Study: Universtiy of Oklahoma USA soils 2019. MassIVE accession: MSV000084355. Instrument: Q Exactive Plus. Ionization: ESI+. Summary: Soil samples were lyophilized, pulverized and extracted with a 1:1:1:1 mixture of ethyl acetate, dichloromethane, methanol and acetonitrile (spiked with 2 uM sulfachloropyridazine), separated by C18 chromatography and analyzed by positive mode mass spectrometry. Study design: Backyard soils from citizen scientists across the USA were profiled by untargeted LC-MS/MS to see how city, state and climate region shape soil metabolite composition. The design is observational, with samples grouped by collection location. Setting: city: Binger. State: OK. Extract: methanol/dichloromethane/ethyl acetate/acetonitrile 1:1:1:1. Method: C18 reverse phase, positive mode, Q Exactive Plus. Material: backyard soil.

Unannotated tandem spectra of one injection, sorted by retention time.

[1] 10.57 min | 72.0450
- abundant (30-100%): 55.0550 72.0450 57.0580
- less abundant (5-30%): 55.0185 56.0502
- low abundance (0-5%): 53.0394 70.0657

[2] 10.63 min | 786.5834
- abundant (30-100%): 786.5837 562.3361
- less abundant (5-30%): 674.4605 450.2089 544.3247 376.1353 107.0496
- low abundance (0-5%): 488.2573 432.1955 369.2236 506.2744 251.9355 102.8934 281.1060

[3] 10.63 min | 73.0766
- abundant (30-100%): 73.0765 56.0502

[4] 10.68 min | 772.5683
- abundant (30-100%): 772.5670 391.2814 335.2183
- less abundant (5-30%): 519.3650 267.0854 279.1572 285.0966 221.0810 407.2386 249.0760
- low abundance (0-5%): 575.4272 207.1351 179.1044 175.0755 198.0865 193.0859 223.0940 610.5717 151.0726 504.6580 174.8464 290.2311 179.0707 261.2066

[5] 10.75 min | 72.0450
- abundant (30-100%): 55.0550 57.0580 72.0450
- less abundant (5-30%): 55.0186 56.0502
- low abundance (0-5%): 70.0656 53.0393

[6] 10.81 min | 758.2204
- abundant (30-100%): 299.0611 91.0578 73.0474 225.0429 167.0555
- less abundant (5-30%): 114.0736 359.0282 344.9750 149.0449 239.0941 281.0510 429.0891 283.0297 355.0690 503.1070 415.0365 266.9992 285.0104 268.9793 221.0851
- low abundance (0-5%): 322.0795 342.9955 190.0705 634.2748 79.0215 227.0233 326.9646 382.0446 170.0707

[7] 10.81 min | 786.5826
- abundant (30-100%): 786.5844
- less abundant (5-30%): 562.3347 450.2085 432.2002 674.4625 544.3210 281.1012
- low abundance (0-5%): 313.9900 367.2642 355.1777 374.7943

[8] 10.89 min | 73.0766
- abundant (30-100%): 73.0765 56.0502

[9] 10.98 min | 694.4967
- abundant (30-100%): 327.0772 439.2025 495.2650 607.3899 663.4517 57.0706 383.1400
- less abundant (5-30%): 551.3315 251.0466
- low abundance (0-5%): 147.1166 233.0361

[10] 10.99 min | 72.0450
- abundant (30-100%): 55.0549 72.0449 57.0580
- less abundant (5-30%): 55.0185 56.0502 70.0657
- low abundance (0-5%): 53.0393

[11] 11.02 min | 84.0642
- abundant (30-100%): 57.0535 84.0642 56.0502
- less abundant (5-30%): 67.0549
- low abundance (0-5%): 67.0297

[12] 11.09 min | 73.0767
- abundant (30-100%): 73.0765 56.0502
- low abundance (0-5%): 71.1800

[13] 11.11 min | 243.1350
- abundant (30-100%): 161.0818 202.1083 243.1384 220.1190 120.0556
- less abundant (5-30%): 179.0927 134.0716 201.1131 149.0818 108.0550 163.0969 68.0501 119.0600 216.1241 88.0697 84.8748

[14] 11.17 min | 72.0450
- abundant (30-100%): 55.0550 57.0580 72.0449
- less abundant (5-30%): 55.0186 56.0502
- low abundance (0-5%): 70.0657

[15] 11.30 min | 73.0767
- abundant (30-100%): 73.0765 56.0502

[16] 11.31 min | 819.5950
- abundant (30-100%): 819.5922
- less abundant (5-30%): 595.3438 707.4720 577.3336
- low abundance (0-5%): 521.2700 483.2188 811.6090 110.0716 608.9359 811.4338

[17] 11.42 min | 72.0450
- abundant (30-100%): 55.0550 72.0449 57.0580
- less abundant (5-30%): 55.0186 56.0501
- low abundance (0-5%): 53.0393 70.0657 54.0345

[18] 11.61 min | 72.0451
- abundant (30-100%): 55.0550 57.0580 72.0449
- less abundant (5-30%): 55.0186 70.0658 56.0502
- low abundance (0-5%): 53.0393

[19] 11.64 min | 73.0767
- abundant (30-100%): 73.0766 56.0502

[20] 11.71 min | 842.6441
- abundant (30-100%): 842.6442
- less abundant (5-30%): 618.3971 506.2707 488.2592 730.5284 376.1356 394.1465
- low abundance (0-5%): 600.3842 369.2271 378.8177 712.5635 800.7134 325.8463 646.2656 168.0151 64.0245

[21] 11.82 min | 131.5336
- abundant (30-100%): 86.0968
- less abundant (5-30%): 105.0451
- low abundance (0-5%): 72.0813 69.0705 91.0294

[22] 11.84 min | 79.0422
- abundant (30-100%): 52.0189
- less abundant (5-30%): 79.0421

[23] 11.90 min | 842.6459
- abundant (30-100%): 842.6446
- less abundant (5-30%): 618.3918 488.2634 506.2723 730.5183 376.1360
- low abundance (0-5%): 600.3823 281.1003 207.1020 394.1509 369.2267 430.5099 138.9518 122.1224

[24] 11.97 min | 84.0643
- abundant (30-100%): 57.0535 84.0642 56.0502
- low abundance (0-5%): 67.0297 67.0549

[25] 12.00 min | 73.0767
- abundant (30-100%): 73.0765 56.0502
- low abundance (0-5%): 70.9770

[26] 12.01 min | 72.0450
- abundant (30-100%): 55.0550 72.0449 57.0580
- less abundant (5-30%): 55.0186 56.0502
- low abundance (0-5%): 70.0658 54.0346 53.0393

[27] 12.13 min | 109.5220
- abundant (30-100%): 87.0044
- less abundant (5-30%): 77.9992 96.0096 98.0138
- low abundance (0-5%): 72.9376 86.0067 74.9981

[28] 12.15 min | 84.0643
- abundant (30-100%): 56.0502 84.0638
- low abundance (0-5%): 57.0536 71.8917 67.0549 57.0707

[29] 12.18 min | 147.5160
- abundant (30-100%): 123.9644 64.9278 124.0149
- less abundant (5-30%): 105.9539 124.9682 84.9600
- low abundance (0-5%): 105.0701

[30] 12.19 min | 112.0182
- abundant (30-100%): 89.0023 98.0075
- less abundant (5-30%): 97.0098 88.0047 101.0117
